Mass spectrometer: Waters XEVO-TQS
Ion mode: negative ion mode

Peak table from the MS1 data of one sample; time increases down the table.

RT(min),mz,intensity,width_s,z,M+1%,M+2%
4.25,61.509,2.1e6,31,-,-,-
4.25,203.040,2.0e6,43,-,-,-
4.25,216.616,1.9e6,16,-,-,-
4.25,156.036,1.8e6,37,-,-,-
4.25,273.159,1.7e6,18,-,-,-
4.25,77.008,1.6e6,18,-,-,-
4.25,170.189,1.5e6,29,-,-,-
4.25,170.125,1.4e6,35,-,-,-
4.25,219.754,1.4e6,10,-,-,-
4.25,202.976,1.4e6,14,-,-,-
4.25,156.612,1.2e6,16,-,-,-
4.25,172.302,1.2e6,14,-,-,-
4.28,169.932,2.8e6,18,-,-,-
4.28,195.484,1.9e6,75,-,-,-
4.28,162.760,1.9e6,18,-,-,-
4.28,195.740,1.7e6,39,-,-,-
4.32,235.250,3.0e6,20,-,-,-
4.32,154.371,2.9e6,22,-,-,-
4.32,273.927,2.3e6,18,-,-,-
4.32,361.843,1.4e6,41,-,-,-
4.32,232.369,1.3e6,10,-,-,-
4.32,196.764,1.1e6,12,-,-,-
4.38,208.611,1.2e6,12,-,-,-
4.38,216.680,1.1e6,8,-,-,-
4.45,273.543,3.1e6,18,-,-,-
4.45,273.863,2.8e6,14,-,-,-
4.45,202.784,1.6e6,16,-,-,-
4.45,208.803,1.5e6,37,-,-,-
4.45,235.378,8.2e5,20,-,-,-
4.49,194.651,4.4e6,24,-,-,-
4.49,233.329,4.3e6,16,-,-,-
4.49,169.612,3.3e6,8,-,-,-
4.49,61.765,3.1e6,6,-,-,-
4.49,62.149,2.4e6,8,-,-,-
4.49,216.936,2.2e6,49,-,-,-
4.49,163.272,2.0e6,35,-,-,-
4.49,283.084,1.8e6,57,-,-,-
4.49,213.542,1.6e6,8,-,-,-
4.49,335.526,1.5e6,29,-,-,-
4.49,209.124,1.4e6,14,-,-,-
